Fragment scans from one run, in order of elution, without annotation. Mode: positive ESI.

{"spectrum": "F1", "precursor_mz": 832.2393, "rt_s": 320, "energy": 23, "mzs": [149.0447, 184.0734, 202.0892, 221.0849, 239.0956, 281.0514, 299.0614, 355.0700, 359.0300, 415.0383, 429.0896, 458.4833, 503.1079, 612.2374], "intensities": [0.08, 0.26, 0.16, 0.16, 0.11, 0.12, 0.42, 1.00, 0.08, 0.12, 0.20, 0.08, 0.09, 0.08]}

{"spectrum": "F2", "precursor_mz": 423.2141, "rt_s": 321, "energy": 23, "mzs": [92.0109, 131.1614, 169.1105, 250.3113, 272.2387, 302.8542, 410.3164, 423.2137], "intensities": [0.02, 0.02, 0.02, 0.02, 0.02, 0.02, 0.02, 1.00]}

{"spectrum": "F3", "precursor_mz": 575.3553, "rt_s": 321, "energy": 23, "mzs": [64.9682, 91.0166, 228.9643, 377.3685, 463.2301, 548.0502, 575.3547], "intensities": [0.01, 0.01, 0.01, 0.01, 0.02, 0.01, 1.00]}

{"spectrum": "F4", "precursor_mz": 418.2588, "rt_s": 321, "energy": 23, "mzs": [56.9679, 74.0617, 166.0302, 167.9847, 202.0894, 228.9713], "intensities": [0.43, 0.42, 0.48, 0.43, 1.00, 0.86]}

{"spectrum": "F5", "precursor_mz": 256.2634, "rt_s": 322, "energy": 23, "mzs": [256.2631], "intensities": [1.00]}

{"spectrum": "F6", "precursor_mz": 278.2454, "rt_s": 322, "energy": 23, "mzs": [163.8250, 228.9698, 278.2452], "intensities": [0.05, 0.15, 1.00]}

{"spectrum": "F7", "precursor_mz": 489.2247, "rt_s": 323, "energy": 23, "mzs": [73.0845, 82.1073, 88.9781, 90.8841, 197.0322, 338.0808, 352.0662, 400.9869, 418.9930, 420.0028, 433.2488, 446.2740, 473.9519, 489.2250], "intensities": [0.02, 0.02, 0.03, 0.02, 0.02, 0.02, 0.02, 0.02, 0.03, 0.02, 0.02, 0.03, 0.02, 1.00]}

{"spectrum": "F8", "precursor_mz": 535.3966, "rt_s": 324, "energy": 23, "mzs": [65.0173, 104.1070, 110.0453, 133.1118, 139.9384, 184.0733, 206.0957, 302.8522, 331.0233, 479.2970, 520.3759], "intensities": [0.08, 1.00, 0.08, 0.08, 0.07, 0.80, 0.07, 0.08, 0.07, 0.13, 0.30]}

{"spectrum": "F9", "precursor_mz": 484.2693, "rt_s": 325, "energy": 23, "mzs": [64.9290, 89.0598, 139.9164, 143.8395, 228.9701, 293.9702, 428.2892, 484.2749], "intensities": [0.08, 0.10, 0.08, 0.08, 0.12, 0.12, 0.12, 1.00]}

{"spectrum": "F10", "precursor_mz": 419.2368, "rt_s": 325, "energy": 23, "mzs": [228.9608, 228.9730, 234.2777, 326.1798, 363.1735], "intensities": [0.76, 0.43, 0.40, 0.39, 1.00]}

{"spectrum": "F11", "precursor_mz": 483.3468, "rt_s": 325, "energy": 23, "mzs": [59.9599, 107.9878, 114.0888, 125.0966, 141.9273, 278.0932, 310.3091, 371.2237, 399.2407, 427.2838, 483.3468], "intensities": [0.11, 0.12, 0.10, 0.11, 0.11, 0.13, 0.11, 0.14, 0.11, 0.78, 1.00]}

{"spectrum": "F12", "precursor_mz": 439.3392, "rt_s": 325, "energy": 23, "mzs": [98.0856, 184.8048, 228.9583, 228.9707, 369.9181, 439.3397], "intensities": [0.01, 0.01, 0.01, 0.02, 0.01, 1.00]}

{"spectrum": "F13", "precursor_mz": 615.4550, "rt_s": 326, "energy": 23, "mzs": [144.0273, 177.1123, 180.8715, 221.1390, 353.9747, 363.0778, 436.8481, 437.8013, 484.0069], "intensities": [0.70, 0.85, 0.65, 1.00, 0.60, 0.62, 0.62, 0.68, 0.60]}

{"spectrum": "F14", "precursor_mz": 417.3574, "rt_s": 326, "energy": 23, "mzs": [50.0333, 114.0787, 117.8433, 191.9612, 228.9593, 408.3455], "intensities": [0.97, 0.87, 1.00, 0.97, 0.99, 0.91]}

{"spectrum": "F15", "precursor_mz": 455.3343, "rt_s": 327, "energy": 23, "mzs": [202.0775, 203.0821, 270.7210, 275.9737, 455.3341], "intensities": [0.04, 0.01, 0.01, 0.01, 1.00]}

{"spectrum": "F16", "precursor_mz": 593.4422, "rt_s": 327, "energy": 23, "mzs": [133.0862, 177.1124, 202.0780, 218.9678, 228.9654, 296.1721, 330.9924, 438.4126, 464.0208], "intensities": [0.32, 0.19, 1.00, 0.17, 0.20, 0.16, 0.18, 0.18, 0.16]}

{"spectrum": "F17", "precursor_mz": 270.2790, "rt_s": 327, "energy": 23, "mzs": [97.0950, 126.1608, 130.9650, 131.8666, 133.8302, 171.0042, 202.0781, 203.0819, 228.9641, 270.2791], "intensities": [0.02, 0.02, 0.01, 0.02, 0.02, 0.02, 0.09, 0.02, 0.02, 1.00]}

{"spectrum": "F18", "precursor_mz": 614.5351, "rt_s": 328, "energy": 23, "mzs": [86.9974, 88.9781, 184.0742, 357.0677, 382.3092, 492.3658, 569.7126], "intensities": [0.61, 1.00, 0.75, 0.87, 0.68, 0.72, 0.71]}

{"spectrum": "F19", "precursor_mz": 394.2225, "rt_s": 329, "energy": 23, "mzs": [136.0741, 228.9670, 316.7213], "intensities": [0.43, 1.00, 0.43]}

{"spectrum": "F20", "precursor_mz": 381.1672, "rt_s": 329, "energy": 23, "mzs": [202.0781, 228.9669, 315.6647, 381.1674], "intensities": [0.12, 0.03, 0.02, 1.00]}

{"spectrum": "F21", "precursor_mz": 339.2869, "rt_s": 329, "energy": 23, "mzs": [339.1544, 339.2868], "intensities": [0.01, 1.00]}

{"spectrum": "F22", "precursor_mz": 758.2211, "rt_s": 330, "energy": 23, "mzs": [149.0448, 167.0556, 184.0729, 221.0848, 225.0429, 239.0954, 281.0508, 299.0617, 341.0188, 355.0700, 359.0283, 415.0366, 429.0880, 503.1068], "intensities": [0.11, 0.10, 0.22, 0.13, 0.11, 0.14, 0.35, 1.00, 0.11, 0.47, 0.31, 0.32, 0.55, 0.66]}

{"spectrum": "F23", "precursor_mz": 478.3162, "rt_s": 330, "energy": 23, "mzs": [65.0029, 90.9138, 101.0245, 188.0413, 228.9657, 287.2758, 306.1358, 426.7592], "intensities": [0.74, 0.71, 1.00, 0.88, 0.78, 0.88, 0.73, 0.86]}

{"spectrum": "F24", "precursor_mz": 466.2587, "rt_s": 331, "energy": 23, "mzs": [76.9912, 104.9262, 175.1369, 228.9686, 341.7651, 344.7387], "intensities": [0.34, 0.41, 0.42, 1.00, 0.35, 0.36]}

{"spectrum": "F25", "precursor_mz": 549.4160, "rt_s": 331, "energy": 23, "mzs": [181.2345, 184.0740, 185.0726, 198.9155, 413.9148, 421.8226, 493.0221, 537.5804, 547.8992], "intensities": [0.64, 1.00, 0.56, 0.68, 0.54, 0.61, 0.66, 0.60, 0.66]}

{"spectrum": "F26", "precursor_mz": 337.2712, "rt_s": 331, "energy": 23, "mzs": [51.0345, 77.8701, 228.9670, 241.0766, 318.0828, 337.2717], "intensities": [0.05, 0.05, 0.09, 0.04, 0.05, 1.00]}

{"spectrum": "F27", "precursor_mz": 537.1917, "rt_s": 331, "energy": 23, "mzs": [104.1072, 184.0748, 268.0914, 269.0993, 395.3509, 396.3563, 478.2933, 537.1884], "intensities": [0.07, 0.04, 0.15, 1.00, 0.04, 0.10, 0.07, 0.17]}

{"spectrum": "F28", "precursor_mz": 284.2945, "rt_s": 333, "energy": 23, "mzs": [284.2944], "intensities": [1.00]}

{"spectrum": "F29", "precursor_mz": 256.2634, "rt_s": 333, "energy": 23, "mzs": [256.2632], "intensities": [1.00]}

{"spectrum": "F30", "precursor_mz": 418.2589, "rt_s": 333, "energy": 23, "mzs": [62.0500, 84.9850, 151.1829, 223.0910, 228.9622, 348.7248], "intensities": [0.88, 0.63, 0.64, 0.61, 1.00, 0.77]}

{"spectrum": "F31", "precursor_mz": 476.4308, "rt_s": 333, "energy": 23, "mzs": [55.9124, 75.0222, 146.9278, 156.0632, 364.1761, 398.0133, 402.8469, 426.1459], "intensities": [0.86, 1.00, 0.86, 0.94, 0.97, 0.90, 0.89, 0.87]}

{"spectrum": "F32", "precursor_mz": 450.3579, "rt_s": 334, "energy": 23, "mzs": [70.8780, 90.9768, 92.1295, 108.0103, 157.9168, 194.0731, 228.9679, 352.7913, 389.7166], "intensities": [0.49, 0.45, 0.38, 0.38, 0.38, 0.41, 1.00, 0.42, 0.43]}

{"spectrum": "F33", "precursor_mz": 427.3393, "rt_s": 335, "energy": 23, "mzs": [62.0232, 103.1178, 142.8463, 203.0583, 223.9040, 228.9705, 263.2828, 301.2129, 321.8211, 349.3284, 370.1496, 371.2220, 381.2680, 427.3390], "intensities": [0.04, 0.05, 0.04, 0.04, 0.04, 0.09, 0.04, 0.05, 0.04, 0.04, 0.04, 0.14, 0.09, 1.00]}

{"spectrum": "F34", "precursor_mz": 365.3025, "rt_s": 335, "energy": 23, "mzs": [365.3023], "intensities": [1.00]}

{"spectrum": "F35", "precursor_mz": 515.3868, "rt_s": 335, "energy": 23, "mzs": [55.9070, 63.0950, 87.9818, 88.9781, 90.0454, 104.1070, 184.0733, 228.9664, 429.2758, 431.1687, 497.3781, 501.2084, 515.3861], "intensities": [0.02, 0.02, 0.03, 0.06, 0.02, 0.38, 0.44, 0.06, 0.03, 0.04, 0.16, 0.03, 1.00]}

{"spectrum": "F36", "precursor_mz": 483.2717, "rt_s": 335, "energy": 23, "mzs": [72.8897, 82.0346, 89.0600, 218.0706, 228.9673, 410.2449, 428.2887, 456.7566, 467.3561], "intensities": [0.53, 0.52, 0.79, 0.61, 0.76, 0.53, 0.99, 0.59, 1.00]}

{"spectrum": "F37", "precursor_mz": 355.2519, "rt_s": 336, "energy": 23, "mzs": [62.0748, 73.0468, 88.8619, 91.0574, 104.1018, 191.2161, 285.0103, 295.1944, 313.2052], "intensities": [0.12, 0.41, 0.11, 0.15, 0.11, 0.11, 0.78, 0.88, 1.00]}

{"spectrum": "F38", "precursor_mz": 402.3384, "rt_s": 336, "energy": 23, "mzs": [77.9729, 168.9725, 224.0891, 228.9590, 228.9711], "intensities": [0.58, 0.68, 0.69, 1.00, 0.96]}

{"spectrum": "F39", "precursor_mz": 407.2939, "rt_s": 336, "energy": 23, "mzs": [407.1639, 407.2937], "intensities": [0.02, 1.00]}

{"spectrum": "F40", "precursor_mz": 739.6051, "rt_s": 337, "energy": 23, "mzs": [137.0607, 140.8339, 184.0734, 202.0892, 247.2081, 299.0826, 386.7879, 498.0845], "intensities": [0.16, 0.17, 1.00, 0.35, 0.18, 0.17, 0.20, 0.18]}

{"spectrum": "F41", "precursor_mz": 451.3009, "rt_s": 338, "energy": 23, "mzs": [85.8732, 89.0181, 228.9724, 291.3506, 370.7036, 407.2938, 451.3010], "intensities": [0.01, 0.01, 0.01, 0.01, 0.01, 0.01, 1.00]}

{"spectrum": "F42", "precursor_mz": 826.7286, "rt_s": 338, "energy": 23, "mzs": [102.1277], "intensities": [1.00]}

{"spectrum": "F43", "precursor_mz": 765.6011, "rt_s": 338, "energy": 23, "mzs": [184.0733, 228.9624, 565.5323, 622.8844, 645.7753, 691.9174, 747.5898, 765.5934], "intensities": [1.00, 0.21, 0.16, 0.16, 0.17, 0.19, 0.23, 0.22]}

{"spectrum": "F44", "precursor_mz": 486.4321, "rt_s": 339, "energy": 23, "mzs": [88.9783, 202.0894, 228.9644, 366.3766, 429.2757, 476.7046], "intensities": [0.88, 0.80, 0.71, 0.44, 1.00, 0.51]}

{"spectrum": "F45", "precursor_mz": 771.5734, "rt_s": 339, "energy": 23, "mzs": [98.9246, 112.0289, 132.9581, 153.8408, 174.1631, 184.0734, 276.0365, 323.3096, 429.2751, 498.9954, 530.3348, 725.4111], "intensities": [0.27, 0.26, 0.30, 0.29, 0.28, 1.00, 0.27, 0.31, 0.47, 0.37, 0.31, 0.28]}

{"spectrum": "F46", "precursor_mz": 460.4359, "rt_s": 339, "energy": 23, "mzs": [97.0119, 197.9725, 228.9631, 299.1472], "intensities": [0.65, 0.63, 1.00, 0.63]}

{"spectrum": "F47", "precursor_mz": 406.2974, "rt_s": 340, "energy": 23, "mzs": [122.9541, 153.8270, 165.9794, 180.1221, 228.9625, 241.8265, 254.8711, 341.7304, 387.6776, 406.2973], "intensities": [0.03, 0.02, 0.02, 0.02, 0.04, 0.03, 0.03, 0.03, 0.02, 1.00]}

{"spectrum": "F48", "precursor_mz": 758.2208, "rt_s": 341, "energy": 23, "mzs": [149.0451, 167.0555, 184.0732, 221.0843, 225.0434, 239.0948, 281.0508, 299.0616, 341.0176, 355.0699, 359.0282, 415.0364, 429.0882, 503.1076], "intensities": [0.16, 0.08, 0.47, 0.18, 0.09, 0.18, 0.37, 1.00, 0.21, 0.37, 0.41, 0.52, 0.55, 0.52]}

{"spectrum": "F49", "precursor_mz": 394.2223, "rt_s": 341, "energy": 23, "mzs": [61.0209, 88.9782, 94.1098, 232.9739, 292.9944], "intensities": [0.94, 1.00, 0.83, 0.83, 0.90]}

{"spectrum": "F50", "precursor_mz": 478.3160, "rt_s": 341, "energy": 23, "mzs": [51.5244, 56.2445, 76.6194, 90.7346, 93.1661, 106.7591, 120.2373, 122.1644, 126.4203, 145.6583, 202.0660, 291.4285, 350.3959], "intensities": [0.41, 0.45, 0.47, 0.46, 0.46, 0.44, 0.49, 0.43, 0.50, 0.45, 1.00, 0.43, 0.45]}

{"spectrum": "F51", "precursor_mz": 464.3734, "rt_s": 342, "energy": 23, "mzs": [57.0538, 82.9830, 84.0556, 100.8941, 115.0463, 117.0099, 127.0697, 278.0633, 336.8349], "intensities": [0.62, 0.61, 0.66, 0.64, 1.00, 0.59, 0.61, 0.77, 0.65]}

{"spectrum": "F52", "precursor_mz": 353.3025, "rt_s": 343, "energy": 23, "mzs": [353.3024], "intensities": [1.00]}

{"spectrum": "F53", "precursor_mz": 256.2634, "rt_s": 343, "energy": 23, "mzs": [256.2631], "intensities": [1.00]}

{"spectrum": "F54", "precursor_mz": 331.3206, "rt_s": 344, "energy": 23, "mzs": [50.9775, 58.0868, 227.2656, 228.9618], "intensities": [0.91, 0.93, 1.00, 0.98]}

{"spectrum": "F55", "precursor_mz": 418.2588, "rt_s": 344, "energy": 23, "mzs": [88.0216, 166.8177, 222.0680, 228.9680], "intensities": [0.54, 0.54, 0.59, 1.00]}

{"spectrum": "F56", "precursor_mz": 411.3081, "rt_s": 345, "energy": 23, "mzs": [68.9267, 83.0453, 112.9738, 125.0206, 226.0058, 261.9441, 337.8978], "intensities": [0.75, 0.65, 0.71, 1.00, 0.61, 0.62, 0.81]}

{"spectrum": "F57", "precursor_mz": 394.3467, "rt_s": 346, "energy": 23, "mzs": [69.9354, 135.0447, 228.9593, 273.8439, 394.3470], "intensities": [0.01, 0.01, 0.03, 0.02, 1.00]}

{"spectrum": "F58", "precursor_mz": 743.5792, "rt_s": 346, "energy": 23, "mzs": [184.0734, 196.0605, 211.2420, 228.9639, 264.9045, 347.7234, 399.2932, 414.4169, 474.5795, 476.1270, 560.4433], "intensities": [1.00, 0.17, 0.16, 0.36, 0.16, 0.18, 0.17, 0.18, 0.17, 0.19, 0.20]}

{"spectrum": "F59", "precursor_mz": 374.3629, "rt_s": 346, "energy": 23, "mzs": [52.5481, 67.3019, 73.7630, 77.4642, 91.4876, 103.5592, 374.3628], "intensities": [0.01, 0.02, 0.01, 0.01, 0.02, 0.02, 1.00]}

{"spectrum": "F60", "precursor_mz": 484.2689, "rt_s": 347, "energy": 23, "mzs": [141.9872, 158.9118, 162.1556, 162.7982, 228.9703, 365.3268, 467.3574, 484.2740], "intensities": [0.06, 0.06, 0.06, 0.08, 0.09, 0.07, 0.08, 1.00]}

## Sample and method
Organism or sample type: Homo sapiens
Acquired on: Thermo Orbitrap Exploris 240
Study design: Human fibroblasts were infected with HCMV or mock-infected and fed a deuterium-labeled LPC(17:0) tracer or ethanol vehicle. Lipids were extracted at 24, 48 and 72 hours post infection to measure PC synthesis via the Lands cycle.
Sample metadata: treatment: mock infection; strain: HFF-hTERT fibroblasts; material: cultured fibroblast cells; time: 48 hours post infection
Project: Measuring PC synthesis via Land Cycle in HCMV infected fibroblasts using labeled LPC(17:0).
